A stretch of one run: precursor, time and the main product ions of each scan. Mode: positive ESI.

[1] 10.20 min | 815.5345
# mz;INTENSITY
105.0705;22
117.0739;23
133.1069;25
150.1439;23
171.1109;22
226.9516;32
242.9365;24
278.2131;21
285.2232;24
292.9399;22
303.9081;25
424.4965;30
430.2382;24
449.2939;25
472.9111;31
517.2269;21
517.2778;47
518.2880;31
519.2844;22
543.2891;66
544.3007;22
674.7701;21
757.1270;27
758.1622;26
773.5142;25
812.4957;26
813.5690;38
815.5251;100

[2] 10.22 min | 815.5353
# mz;INTENSITY
57.0449;6
107.0872;10
117.0725;7
141.0858;6
145.1059;13
173.1328;6
200.9525;8
203.0708;7
204.1838;7
226.9511;18
241.0736;6
252.8806;6
259.2039;9
277.1855;6
283.2375;6
334.2421;6
404.9099;6
449.8133;8
517.2789;100
518.2797;20
543.2948;70
544.2980;16
545.2838;7
577.3898;7
635.4693;7
813.5712;8
813.6082;7
815.5347;15

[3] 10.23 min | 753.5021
# mz;INTENSITY
155.1096;18
157.1384;24
158.1051;20
206.1390;18
259.2082;19
273.2244;21
309.2388;22
311.2611;32
311.3102;20
334.2429;20
350.1802;19
413.2755;24
437.2794;20
443.2833;18
447.8994;27
495.3264;20
550.7617;21
572.5137;22
589.4800;23
709.3823;34
710.3884;35
711.3818;34
712.3935;22
733.5267;28
734.5354;19
750.5524;19
751.4910;19
753.4943;100

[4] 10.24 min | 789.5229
# mz;INTENSITY
203.1276;5
226.9564;8
261.2292;5
294.9497;5
313.2642;8
327.1906;5
337.2729;5
388.8408;5
424.2464;5
447.7690;5
480.5500;5
491.2565;6
494.1892;5
495.2957;11
497.3101;25
498.3073;5
512.2933;6
533.2690;8
534.2778;6
535.2751;5
543.2981;8
650.7930;5
719.4673;12
720.4756;15
721.4703;8
741.4636;6
773.4987;5
789.5134;100

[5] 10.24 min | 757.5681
# mz;INTENSITY
142.9378;10
201.1727;10
226.9515;15
263.9377;8
267.8376;13
311.2612;8
347.1115;8
352.0222;9
365.1377;8
463.1280;9
476.0894;10
487.2249;8
488.3324;10
494.5520;8
500.7976;9
503.3880;8
533.3345;8
550.5518;8
594.2361;8
612.7174;12
613.8467;9
647.5179;8
741.5340;10
753.9668;9
754.4896;8
754.9834;8
755.6615;8
757.5621;100

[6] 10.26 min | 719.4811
# mz;INTENSITY
183.1748;2
185.0415;1
201.0369;1
226.9534;1
243.0853;1
244.0887;1
257.2126;2
257.2402;1
258.2159;1
335.2587;1
419.2237;1
419.2705;1
441.2464;18
442.2505;3
443.2491;1
519.2946;9
520.2999;3
521.2983;1
700.8771;1
716.7717;1
717.3943;1
717.4516;1
719.4715;100

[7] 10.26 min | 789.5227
# mz;INTENSITY
155.1020;8
219.1724;7
258.1537;8
259.0806;7
315.1937;24
317.2174;7
349.2458;7
416.8803;7
441.2480;23
442.2480;11
447.3011;9
470.9059;6
491.2612;18
492.2678;9
497.3098;19
498.3130;15
519.2946;19
520.2824;7
533.2749;19
543.2914;10
642.0651;7
719.4714;100
720.4744;42
721.4810;15
722.4728;11
770.8158;7
786.0475;9
787.4667;7

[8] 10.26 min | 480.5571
# mz;INTENSITY
158.9818;3
228.2692;4
242.2795;3
243.2874;3
257.2689;4
257.3168;3
268.2986;4
270.3374;5
275.0922;5
285.3307;3
298.9232;3
330.2168;3
342.2347;4
349.2272;3
368.2998;3
413.2614;4
414.2670;2
441.2867;3
449.0914;4
477.7791;3
480.5509;100

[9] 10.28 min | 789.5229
# mz;INTENSITY
158.9630;13
226.9534;11
239.2407;11
307.2259;8
313.2709;14
315.1923;11
339.3031;14
375.1779;8
429.2270;8
441.2426;22
442.2496;13
491.2650;28
497.3089;61
498.3090;16
498.3487;15
519.2825;15
521.3190;8
533.2744;27
627.4661;10
634.7493;8
712.1415;8
719.4702;100
720.4705;60
721.4816;16
722.4669;8
741.4503;8
742.4564;9
786.0512;9

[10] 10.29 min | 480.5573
# mz;INTENSITY
242.2856;3
270.3318;3
271.3129;3
343.2325;3
365.8290;3
413.2714;7
414.2594;3
435.1755;3
443.3534;3
447.4491;3
459.8182;2
464.5085;3
478.5225;4
480.5504;100

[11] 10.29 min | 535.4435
# mz;INTENSITY
109.1019;14
133.1021;13
155.9306;10
163.1508;8
173.1323;9
177.1295;8
183.1731;8
191.1954;8
201.1890;8
243.2194;9
257.2107;100
258.2143;10
261.2201;19
262.2296;11
265.9806;9
266.2874;10
270.3207;14
335.2573;73
336.2632;21
336.3043;9
471.8169;17
495.2986;13
495.5157;9
496.3036;14
517.4323;17
518.4309;24
533.3403;9
535.4363;30

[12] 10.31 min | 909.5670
# mz;INTENSITY
151.0375;4
226.9530;15
227.0381;4
235.1135;4
285.2473;6
294.9375;6
333.1628;4
336.2625;4
371.1768;5
407.1384;5
430.9188;6
469.2706;4
494.5818;4
522.5930;11
567.1785;5
623.2966;4
628.7382;5
631.3282;10
634.8723;9
681.3383;13
702.8612;5
748.5144;5
770.5888;5
772.2191;4
833.1946;4
890.6044;5
907.6094;100
909.5540;70

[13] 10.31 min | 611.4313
# mz;INTENSITY
133.0884;100
145.1081;63
149.1337;73
156.1419;77
222.1863;63
226.9553;77
252.8801;72
254.1918;73
258.1631;67
282.3302;75
289.2291;63
307.2331;63
309.2470;65
330.7338;77
336.9287;65
392.7656;68
399.3271;63
432.9123;68
472.8940;63
515.8833;65
535.2835;92
541.3824;70
572.5175;82
600.9474;73
607.8937;87
608.5631;68
608.9391;65
609.4342;85

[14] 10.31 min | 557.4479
# mz;INTENSITY
129.9916;7
186.0797;10
223.2405;6
252.9719;7
254.2489;6
254.2806;8
284.2969;21
288.0054;8
288.9179;6
299.2464;6
305.1613;6
394.3248;9
402.8897;7
417.2579;8
420.8731;8
425.1312;13
447.1829;7
524.3784;9
538.5195;10
539.6243;8
540.8129;6
541.4238;6
554.3773;8
554.8704;15
555.3597;7
555.4353;10
555.8688;12
557.4399;100

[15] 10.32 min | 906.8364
# mz;INTENSITY
158.9642;30
221.1346;31
226.9506;45
234.1964;28
267.0560;37
308.2837;32
335.2580;39
362.9300;100
363.9364;34
369.1669;32
401.4771;30
413.3166;29
468.9689;30
522.5945;34
604.7825;28
631.3196;52
632.9912;29
695.0363;32
702.8513;59
769.4835;49
770.4851;55
770.8558;42
771.5210;31
838.8173;36
860.6591;31
902.6500;33
903.6544;56
904.4973;29

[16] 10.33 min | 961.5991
# mz;INTENSITY
158.9593;2
200.9580;2
226.9549;3
242.2024;2
252.8772;2
347.0931;3
352.3653;2
362.9179;2
388.8521;2
442.8558;2
459.0641;2
521.3292;2
616.5101;2
681.3475;5
681.4047;2
682.3447;4
683.3616;12
684.3650;6
685.3715;3
772.4744;2
791.9854;2
799.5397;4
800.5391;3
906.3811;2
959.4265;2
959.5590;5
959.6664;2
961.5867;100

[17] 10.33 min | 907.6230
# mz;INTENSITY
125.1310;12
181.9475;9
221.1585;10
226.9530;34
347.1036;11
348.0941;9
362.9232;12
398.3142;9
405.1305;9
430.9205;11
522.5948;19
523.6001;12
563.4559;9
588.8587;10
630.3265;9
631.3274;16
632.3251;12
634.8741;21
681.3748;18
708.5047;10
720.3008;11
769.4854;16
770.4938;21
770.8445;32
819.1832;10
837.6182;12
905.6248;11
907.6096;100

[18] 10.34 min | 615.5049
# mz;INTENSITY
95.0908;13
113.9687;10
139.1144;10
161.1330;10
163.1460;11
178.0526;10
187.1508;16
230.1612;10
254.1825;10
261.2193;12
262.1753;9
271.2445;11
283.2239;9
285.2199;10
291.2804;11
303.2356;10
341.2968;10
433.3352;10
445.4137;10
513.4076;10
597.4881;10
611.4153;13
611.9242;71
612.4305;32
612.9349;34
613.3257;14
613.4777;18
615.5009;100

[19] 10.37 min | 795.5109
# mz;INTENSITY
109.9686;5
127.0348;9
158.9621;7
161.1370;7
218.8980;5
226.9613;5
241.0738;5
272.9254;8
275.1685;6
292.7122;5
320.8706;5
375.2254;5
386.1852;5
389.8696;7
491.2659;12
497.3053;6
517.2827;26
518.2780;7
519.2896;9
520.3024;5
535.2861;5
543.2953;5
592.8148;5
634.4304;5
695.4630;5
792.5451;11
793.4955;24
795.5046;100

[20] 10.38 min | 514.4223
# mz;INTENSITY
142.9426;23
158.9671;25
176.9368;22
184.9013;26
219.2131;35
226.9520;33
242.8473;24
242.9279;20
257.2694;20
305.1238;20
318.7907;20
351.0075;24
362.9207;24
381.7986;26
426.7954;19
430.9202;22
448.4472;22
451.6850;22
453.7680;19
471.8030;23
473.3366;20
475.4662;20
480.7508;27
511.3121;24
511.3594;22
512.2123;25
512.3699;30
514.4167;100

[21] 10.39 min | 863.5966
# mz;INTENSITY
124.0891;3
226.9507;5
251.2027;3
306.9017;5
317.9129;4
320.8680;4
322.8528;5
390.1947;3
393.2192;4
436.9000;4
495.5777;4
509.6159;5
587.3524;4
632.4857;3
634.1982;4
660.7959;4
698.5185;3
761.4963;4
764.1507;4
793.5157;5
795.5034;6
796.5001;6
796.8130;4
817.4827;3
859.5320;4
860.5303;5
861.8756;4
863.5841;100

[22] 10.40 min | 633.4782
# mz;INTENSITY
157.1156;17
158.9637;43
173.0748;16
173.1586;15
186.8894;17
200.1012;19
201.1666;19
210.9256;14
221.1346;15
226.9514;100
287.2158;19
306.1980;16
335.2798;14
353.3554;15
360.9664;16
362.9254;64
430.9117;54
433.8816;15
444.3262;16
498.9027;35
509.3239;18
564.2442;15
565.2561;23
598.3842;14
609.7545;18
620.3889;22
631.4345;23
631.4964;16

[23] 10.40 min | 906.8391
# mz;INTENSITY
158.9667;17
226.9514;100
226.9781;18
271.0935;17
285.2363;16
288.9178;19
294.9319;17
307.2713;16
427.2631;17
430.9153;45
491.2669;17
566.8910;24
612.4894;19
631.3273;19
634.8699;32
635.8730;20
678.1126;17
719.4670;19
748.5048;16
769.4792;26
770.8509;25
773.8455;18
786.5235;17
809.5518;17
813.0317;16
818.3907;18
872.6320;23
904.5588;20

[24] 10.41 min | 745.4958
# mz;INTENSITY
175.1514;27
183.1434;29
200.9547;34
216.1824;22
226.9470;24
243.0803;26
249.1817;23
265.9577;22
283.2213;35
398.2060;23
442.9174;22
467.2643;100
468.2651;30
471.2937;32
493.2746;60
494.2790;33
494.5632;26
497.2864;37
519.2955;66
520.2803;23
520.3218;25
575.3100;24
584.4378;22
638.4236;24
665.9077;27
709.3849;68
725.6974;23
743.4474;39

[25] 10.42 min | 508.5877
# mz;INTENSITY
142.9414;100
175.1093;37
184.9114;36
226.9868;39
227.9532;40
255.2744;41
256.1908;49
256.2627;66
256.2954;53
257.2670;41
257.3067;73
259.7702;40
271.3192;37
284.2941;95
285.3301;38
306.8887;69
318.7965;39
337.1438;50
343.7559;41
371.1674;49
466.5368;38
485.8143;39
487.8339;38
492.5498;43
501.7981;37
505.3390;41
506.4310;44
506.5670;80

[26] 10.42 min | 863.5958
# mz;INTENSITY
158.9640;6
164.9244;7
175.1040;9
179.1025;7
226.9519;16
306.8944;7
334.7549;8
352.8913;6
394.9409;7
406.9010;6
455.2255;8
466.5583;7
482.3296;7
493.2747;8
494.5650;9
568.3820;7
584.2839;7
589.3305;8
622.4069;7
663.5580;7
778.9897;6
794.5220;6
795.5008;18
796.4987;10
823.1840;7
841.5886;7
859.5102;7
863.5867;100

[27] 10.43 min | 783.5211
# mz;INTENSITY
97.0290;41
212.2103;33
221.1225;33
226.9550;62
271.2242;28
294.1905;33
321.2419;29
324.2845;28
339.0976;29
362.9231;28
372.1583;39
469.2798;41
494.5723;53
505.2792;44
506.2943;34
519.2950;100
591.3707;28
619.4567;29
653.3838;39
681.4268;30
703.9712;29
719.4787;39
740.5021;34
741.4391;34
777.0527;40
780.5330;56
781.0459;33
781.5111;51

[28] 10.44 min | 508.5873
# mz;INTENSITY
158.9627;3
179.2252;3
223.8503;2
226.9510;3
242.2981;2
256.2605;2
256.3025;3
268.3028;3
269.2553;3
270.3077;3
284.2966;6
306.8930;4
371.1612;2
374.8813;2
381.7976;2
390.8513;3
393.2309;4
439.1487;3
441.1692;3
453.7286;3
462.3520;2
473.4238;3
474.3011;3
474.4702;2
494.8339;3
503.3287;3
506.5642;6
508.5808;100

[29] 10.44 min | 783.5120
# mz;INTENSITY
164.9195;6
174.0316;6
201.0762;6
226.9516;7
278.1796;7
285.2360;6
309.2451;7
336.2824;7
375.7950;6
387.2484;6
409.2650;7
416.1530;6
441.2486;8
456.8407;7
469.2841;21
470.2709;7
505.2826;13
519.2975;12
578.8382;7
587.4728;8
624.0815;7
670.8004;7
715.1449;8
719.4687;18
733.9656;7
780.1461;7
781.5064;13
783.5009;100

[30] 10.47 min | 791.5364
# mz;INTENSITY
109.1020;23
185.0397;16
217.1991;19
226.9520;18
244.1072;12
294.9422;14
309.2409;31
337.8680;15
362.9198;23
405.8466;14
436.2432;12
465.2146;17
469.2733;14
492.2834;12
493.2776;100
497.3055;37
508.5453;14
517.2684;20
522.5956;14
535.2783;20
536.2968;19
543.2974;16
544.2950;14
719.4764;13
720.4735;14
721.4816;32
789.5148;57
791.5294;25

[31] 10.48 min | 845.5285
# mz;INTENSITY
226.9498;11
229.1655;5
348.7395;5
361.2760;6
362.9230;8
362.9647;4
373.2722;5
423.3232;5
450.8801;4
481.5698;5
493.9971;4
494.5634;6
508.5856;6
508.9775;5
510.6938;4
525.3212;4
543.2958;27
544.2969;6
677.4537;5
706.4916;4
717.4180;4
748.2925;5
775.6111;5
780.1785;4
783.5149;7
816.0518;5
842.6156;6
845.5167;100

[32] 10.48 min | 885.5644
# mz;INTENSITY
158.9614;36
195.0665;37
196.1045;35
219.1768;38
243.9421;37
245.2336;36
281.1008;35
323.8650;37
329.2802;37
377.3622;41
378.1976;40
405.1448;37
430.9061;40
438.4954;54
466.5620;57
467.2590;54
494.5716;65
550.6058;47
631.3260;48
632.3246;74
657.3571;100
658.3610;41
658.4626;38
723.5173;37
820.5476;48
821.5234;44
881.5961;59
883.5829;38

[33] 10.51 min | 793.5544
# mz;INTENSITY
165.1672;4
217.0845;4
226.9568;5
307.2276;4
313.2738;5
315.8722;4
320.8615;7
349.2636;4
355.2800;4
357.2706;4
378.9061;4
385.2379;4
453.4780;5
492.2606;7
493.2772;14
494.5570;4
497.3075;26
498.3113;9
522.5957;5
537.3015;20
538.3099;4
543.2891;8
546.2991;4
547.3190;4
590.8530;5
726.1160;4
791.5232;7
793.5436;100

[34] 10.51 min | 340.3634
# mz;INTENSITY
79.0011;28
93.0737;34
97.1015;30
115.0906;42
118.9629;27
135.0511;30
135.1182;26
142.1224;30
149.1380;30
177.1585;25
183.1783;30
184.1788;35
191.1429;30
220.8651;37
264.2050;32
296.3239;27
297.2872;26
299.3101;21
303.3055;27
338.3406;100

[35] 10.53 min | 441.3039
# mz;INTENSITY
100.0791;7
144.0936;6
168.9791;6
171.0014;5
186.2209;6
214.2650;6
216.1214;8
261.1709;7
279.0500;6
306.8914;6
315.1534;7
361.1708;8
371.1584;13
383.7209;8
393.2036;5
395.2699;6
396.4259;6
412.7910;7
428.3622;7
430.1060;6
434.8191;5
438.2905;6
438.5027;100
438.6780;8
438.7197;6
438.9865;7
439.2408;6
439.5089;59

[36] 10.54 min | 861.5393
# mz;INTENSITY
151.0547;11
252.8847;14
300.0836;11
315.1584;11
375.3094;11
386.8846;11
413.2844;11
433.3018;12
441.2959;31
442.3005;16
471.3032;11
491.2601;21
493.2834;11
494.2989;12
522.5945;37
523.5959;27
523.6453;11
545.3118;14
592.8232;13
793.1836;11
793.5483;48
794.5519;23
795.5015;100
796.5095;41
815.5300;15
818.4805;12
842.4794;13
859.6503;12

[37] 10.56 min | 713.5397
# mz;INTENSITY
141.0857;9
144.9333;10
164.9218;9
200.9552;10
207.0998;9
216.9062;9
226.9535;10
264.2736;10
320.8648;11
378.8141;11
406.3162;9
430.8989;19
430.9319;10
435.3132;12
442.8636;16
446.8931;9
455.2563;9
492.4169;9
495.5608;9
557.4263;10
558.4979;10
565.7820;10
592.3693;11
640.4680;11
710.7680;9
711.5056;9
711.5693;12
713.5355;100

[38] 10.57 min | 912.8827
# mz;INTENSITY
158.9693;6
160.9701;5
164.9222;4
207.1055;5
226.9534;6
260.9235;4
270.9791;4
291.9362;4
332.2412;5
358.0241;4
388.2049;4
420.8061;5
430.9154;4
433.1860;4
472.2802;5
494.5675;100
495.5697;26
496.5762;9
498.9729;5
657.3517;5
695.4725;5
745.4848;10
746.4933;6
845.5127;5
846.5797;5
908.0231;4
909.5629;4
910.5621;6

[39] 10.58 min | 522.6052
# mz;INTENSITY
142.9391;7
144.9326;1
207.2115;1
243.3030;1
250.8814;1
252.9310;1
268.2999;1
270.3169;2
298.2769;1
310.3067;1
320.8658;2
336.8597;1
363.4321;1
383.2653;1
386.9671;1
388.9266;1
441.3041;1
453.1741;1
454.9677;1
479.8300;1
488.4197;1
490.9644;1
519.3319;1
519.5783;1
520.4087;1
520.5824;3
521.0943;1
522.5991;100

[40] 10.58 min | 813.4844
# mz;INTENSITY
199.1765;5
226.9506;12
227.9500;4
301.0634;6
313.2704;4
315.1626;4
334.1408;4
353.9133;5
384.2983;4
417.3072;4
428.2636;4
467.2554;6
491.2563;14
495.2918;5
521.3078;4
531.1626;4
553.3560;4
591.8707;5
626.3960;5
681.4218;7
745.4857;100
746.4900;34
747.4903;6
768.4603;8
781.1591;4
785.5643;4
809.5419;11
810.5422;12

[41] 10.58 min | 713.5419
# mz;INTENSITY
140.0383;10
158.9628;10
226.9536;8
244.8666;10
262.2590;10
298.9232;9
300.8970;10
312.2973;8
317.2502;8
320.8791;9
332.2775;8
335.1782;9
343.2073;8
377.3477;9
392.3087;9
404.9576;9
421.2389;9
436.1647;8
444.8740;9
457.2752;8
510.8840;9
553.3560;10
579.5669;10
643.1347;11
695.5092;14
710.1751;11
711.4455;14
713.5336;100

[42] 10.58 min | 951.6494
# mz;INTENSITY
155.0673;10
158.9635;15
226.9512;24
233.0804;9
260.8849;9
275.1484;10
295.9514;9
315.1594;13
336.9327;15
362.9263;9
378.1173;11
379.9341;12
441.2968;100
441.5042;9
442.3008;36
494.5748;9
495.2976;9
495.5684;14
519.2946;9
536.3296;9
628.7937;9
745.4919;57
746.4943;20
747.4855;12
753.0046;11
767.4653;10
791.5430;10
948.7383;10

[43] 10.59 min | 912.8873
# mz;INTENSITY
150.1342;3
200.1408;3
322.1278;3
362.9164;3
373.8463;3
428.3295;3
430.9221;4
455.3370;3
481.3654;3
494.5677;100
494.7328;3
495.3704;3
495.5696;39
496.5724;11
508.3461;3
543.2872;3
576.3571;4
657.3483;3
659.3613;4
745.4911;7
746.5359;5
749.5216;4
845.5146;5
846.5059;5
905.8779;3
909.6375;4
910.5585;6
910.6470;3

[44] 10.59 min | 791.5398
# mz;INTENSITY
106.0785;29
193.1182;28
205.1487;29
222.1331;31
226.9516;52
232.9124;48
235.1354;35
284.1556;29
284.1925;28
341.2784;32
401.2543;29
443.3081;31
466.2930;34
476.7316;29
491.2591;54
493.2801;85
494.2801;30
497.3088;88
513.3155;35
519.2938;40
543.2946;32
544.3004;32
611.5056;36
660.7896;28
681.4492;32
788.6042;29
789.5220;51
791.5296;100

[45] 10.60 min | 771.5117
# mz;INTENSITY
123.1246;25
135.1231;17
145.0482;17
158.9647;45
207.1798;18
226.9513;100
235.2034;21
243.1538;17
250.1285;18
263.1312;20
268.1432;20
319.2413;22
337.2685;18
362.9286;47
373.3305;18
430.9107;29
471.3030;21
493.0520;22
493.2806;63
494.2787;50
498.9019;37
519.2946;41
563.8528;17
566.8856;41
634.9087;37
702.8762;20
767.6091;17
769.5259;42

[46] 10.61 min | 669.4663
# mz;INTENSITY
112.9618;36
126.8260;33
127.0345;40
137.1312;35
162.1156;34
204.7924;41
226.9526;85
243.0918;41
247.2385;42
285.2028;37
285.2451;59
311.2886;54
311.9103;37
313.2507;40
332.9159;34
362.9275;41
400.9051;39
405.3097;37
414.2152;35
441.2484;100
443.2825;39
451.2189;41
469.2755;47
529.3889;35
621.7775;36
648.7120;34
666.4069;39
667.4236;51

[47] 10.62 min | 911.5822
# mz;INTENSITY
158.9653;4
213.0892;2
226.9544;7
362.9243;3
430.9030;3
494.5647;87
495.5670;28
496.5667;5
497.5658;2
566.8822;5
631.3259;5
632.3278;3
633.3348;3
657.3447;8
658.3486;6
683.3679;4
684.3477;3
743.8079;2
745.4843;4
746.4891;3
749.5228;3
750.5058;4
907.6036;23
908.6118;16
909.1954;2
909.5524;4
909.6241;9
911.5699;100

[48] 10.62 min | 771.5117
# mz;INTENSITY
158.9641;16
161.0225;7
197.1590;7
226.8307;7
226.9530;56
228.9544;11
285.0609;8
309.2374;11
315.2957;11
320.3114;9
335.2526;7
384.2110;8
393.2734;7
430.9148;19
493.2766;34
494.2843;11
494.5634;11
498.9048;25
499.9183;7
519.2908;20
566.8824;8
588.3834;8
634.4121;7
634.8699;15
702.3927;9
769.4919;9
769.5509;7
771.5017;100

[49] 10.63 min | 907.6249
# mz;INTENSITY
158.9659;14
226.9531;24
240.2153;9
285.1919;8
285.2442;9
430.9185;11
490.4208;8
494.5659;100
495.5636;9
498.9001;12
551.8478;9
566.8804;13
580.3362;8
631.3274;37
632.3283;14
657.3455;20
683.3560;27
702.8613;11
744.8719;8
749.5297;10
770.8474;14
771.5031;35
857.5366;9
860.0264;9
882.5977;9
888.5190;8
904.5917;14
904.6667;10

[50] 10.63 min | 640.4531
# mz;INTENSITY
163.0310;49
200.9516;48
215.1711;42
216.9259;45
226.9494;100
250.1057;43
264.2727;61
283.2716;46
301.7187;52
327.7831;43
364.2164;62
371.1556;55
387.2475;44
430.9077;67
441.1557;46
441.2910;33
507.1409;46
522.5605;43
530.5325;43
540.6494;42
575.1948;54
611.9167;45
625.9555;54
636.5740;42
638.3649;44
638.4128;45
638.4712;74

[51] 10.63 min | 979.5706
# mz;INTENSITY
160.9695;8
218.9233;9
226.9526;23
237.0791;9
320.8666;10
430.9119;9
441.2939;26
442.3080;9
466.5284;10
494.5725;22
495.5590;9
507.1426;12
597.8377;8
632.3362;9
679.4225;10
683.1879;8
683.3600;9
749.5495;10
770.8574;17
771.5317;14
772.4990;11
772.5579;10
911.5662;100
912.5691;70
913.5770;23
914.5885;25
933.5425;8
976.1671;10

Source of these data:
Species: Cyanobacteria
MS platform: maXis
Preparation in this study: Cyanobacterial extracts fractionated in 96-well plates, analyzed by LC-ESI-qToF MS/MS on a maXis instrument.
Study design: A library of chromatographic fractions from cyanobacteria collections was profiled by LC-MS/MS for molecular networking and natural product discovery. Runs are plate-well fractions plus DMSO and solvent blanks; no treatment comparison is designed.
Method: LC-ESI-qToF MS/MS, maXis
Project: Cyanobacteria
